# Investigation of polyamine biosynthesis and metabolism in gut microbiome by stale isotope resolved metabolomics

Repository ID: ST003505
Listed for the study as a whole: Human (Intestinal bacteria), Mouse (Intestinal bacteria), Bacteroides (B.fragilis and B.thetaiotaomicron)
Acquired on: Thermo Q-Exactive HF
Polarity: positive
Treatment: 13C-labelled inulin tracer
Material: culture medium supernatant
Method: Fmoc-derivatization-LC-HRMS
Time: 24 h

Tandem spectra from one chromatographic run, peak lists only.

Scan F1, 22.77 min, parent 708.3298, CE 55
581.390;1.00|161.810;0.83|65.903;0.67|54.975;0.71

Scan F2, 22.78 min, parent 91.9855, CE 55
74.815;0.94|71.126;0.94|69.633;1.00|57.263;0.89

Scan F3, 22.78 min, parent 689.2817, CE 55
447.113;0.90|251.740;0.89|139.176;0.81|120.039;1.00

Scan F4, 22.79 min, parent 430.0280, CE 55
277.109;0.84|82.136;1.00|74.177;0.69

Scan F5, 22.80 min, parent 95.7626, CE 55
85.144;0.86|72.378;0.89|68.931;0.89|58.499;0.88|51.880;1.00

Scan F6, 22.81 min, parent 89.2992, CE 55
72.688;1.00

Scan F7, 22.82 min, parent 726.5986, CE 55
374.840;0.90|333.415;1.00|285.018;0.88|127.138;0.80|50.911;0.73

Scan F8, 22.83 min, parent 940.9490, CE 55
932.757;0.83|766.793;1.00|342.085;0.80|329.132;0.78|304.784;0.74|226.091;0.71|80.014;0.70|68.100;0.60

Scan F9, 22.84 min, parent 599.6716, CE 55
412.953;1.00|402.168;0.92|344.887;0.98|92.999;0.96

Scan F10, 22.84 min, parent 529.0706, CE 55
498.813;0.94|465.267;1.00|389.207;0.93|364.350;0.96|164.011;0.94|93.928;0.86

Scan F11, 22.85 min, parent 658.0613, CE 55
654.490;0.99|640.814;1.00|566.019;0.93|379.092;0.96|249.293;0.87|195.889;0.79

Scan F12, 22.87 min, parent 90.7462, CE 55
60.795;1.00|57.891;0.86|53.323;0.99

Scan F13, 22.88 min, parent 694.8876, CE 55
636.303;0.97|395.590;1.00|282.790;0.76|230.713;0.71|90.736;0.72|71.570;0.68

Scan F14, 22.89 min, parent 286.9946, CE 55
168.433;1.00|120.832;0.86|113.671;0.93|105.123;0.92|77.452;0.79|72.196;0.83|65.186;0.84|59.779;0.78|55.811;0.80

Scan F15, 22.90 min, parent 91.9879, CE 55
79.674;0.87|78.874;1.00|72.206;0.97|58.352;0.91

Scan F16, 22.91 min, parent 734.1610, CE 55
303.401;0.97|233.898;1.00|87.247;0.84|87.137;0.89|66.019;0.70|56.982;0.77

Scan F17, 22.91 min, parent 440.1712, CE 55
406.640;0.87|402.556;0.97|303.180;0.82|277.032;0.97|230.516;0.97|197.878;0.90|179.269;1.00|135.774;0.87|121.225;0.81|103.834;0.77|92.595;0.87|90.295;0.77|78.557;0.78|77.276;0.67|68.239;0.75|61.188;0.72|52.398;0.66

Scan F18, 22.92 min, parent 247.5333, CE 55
169.551;0.90|96.822;0.92|96.805;0.94|75.786;1.00|63.674;0.83|61.585;0.82|59.949;0.86|54.904;0.80|52.036;0.81

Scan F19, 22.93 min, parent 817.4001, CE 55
764.455;0.89|505.028;1.00|271.949;0.73|215.856;0.75|214.123;0.86|213.243;0.75|209.123;0.83|195.811;0.75|145.184;0.76|143.912;0.72|85.878;0.77|84.100;0.97|61.012;0.67

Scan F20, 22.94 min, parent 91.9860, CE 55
87.924;0.99|50.455;1.00

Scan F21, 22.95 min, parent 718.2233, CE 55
598.491;0.94|519.099;1.00|266.961;0.94|101.933;0.85|99.960;0.88|77.920;0.92

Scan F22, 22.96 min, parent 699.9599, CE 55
364.996;1.00|357.314;0.85|268.782;0.84|170.580;0.77|147.248;0.77|103.686;0.87|67.429;0.78|64.171;0.77|55.758;0.67|54.851;0.78

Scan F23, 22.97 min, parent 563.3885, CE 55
393.452;1.00|235.774;0.79|213.216;0.77|72.986;0.67

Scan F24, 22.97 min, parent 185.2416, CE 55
163.732;1.00|62.424;0.68

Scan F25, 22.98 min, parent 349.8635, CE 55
325.271;0.96|153.565;1.00|135.713;0.75|119.815;0.75|103.914;0.75|91.176;0.71|68.510;0.69|63.984;0.78|61.706;0.85

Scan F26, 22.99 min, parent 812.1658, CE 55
405.167;0.85|301.898;0.82|125.138;0.88|79.958;1.00

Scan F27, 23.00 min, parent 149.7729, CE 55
130.980;1.00|112.308;0.82|98.006;0.82|91.717;0.84|81.235;0.77|73.294;0.84|73.189;0.84|64.045;0.77|53.866;0.74

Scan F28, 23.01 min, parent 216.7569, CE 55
172.553;1.00|162.247;0.92|138.969;0.87|62.055;0.84|59.214;0.78|52.395;0.80

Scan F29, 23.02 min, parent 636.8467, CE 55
473.225;1.00|408.797;1.00|395.944;0.93|107.147;0.83

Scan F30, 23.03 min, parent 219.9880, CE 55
113.350;0.89|112.018;0.86|108.257;1.00|105.275;0.86|95.455;0.89|83.290;0.86|77.113;0.82|71.647;0.82|56.054;0.76

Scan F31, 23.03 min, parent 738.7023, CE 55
389.943;0.79|371.261;0.78|267.757;0.87|114.081;1.00|60.050;0.64

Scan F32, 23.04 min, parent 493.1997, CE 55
455.712;1.00|440.772;0.97|439.974;0.84|326.911;0.85|146.896;0.80|101.915;0.89|67.060;0.75

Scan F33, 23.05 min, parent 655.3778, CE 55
630.796;0.99|389.923;1.00|319.074;0.87|272.021;0.75|251.276;0.77|171.098;0.85|118.996;0.84|114.871;0.74|107.971;0.73|103.965;0.72

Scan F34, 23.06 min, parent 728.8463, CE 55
447.710;1.00|192.834;0.82|166.839;0.84|159.070;0.86|75.006;0.71

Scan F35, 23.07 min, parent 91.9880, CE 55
89.292;0.94|85.234;0.95|78.897;1.00|77.904;0.99|50.595;0.80

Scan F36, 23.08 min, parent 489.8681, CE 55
128.994;1.00|102.367;0.95|53.998;0.80|50.397;0.77

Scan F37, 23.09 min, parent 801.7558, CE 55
284.763;0.84|260.559;0.82|232.184;0.82|204.671;1.00|181.963;0.79|145.516;0.77|107.342;0.80|63.386;0.65|58.100;0.62|55.860;0.78

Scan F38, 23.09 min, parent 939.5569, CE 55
371.613;0.94|281.218;1.00|173.597;0.85|173.023;0.93|108.774;0.94|99.347;0.96|97.726;0.88

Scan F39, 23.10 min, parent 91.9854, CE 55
86.062;1.00|74.904;0.81|71.104;0.89|54.017;0.76

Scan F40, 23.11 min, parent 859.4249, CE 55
548.962;1.00|341.230;0.93|83.906;0.93|81.942;0.94
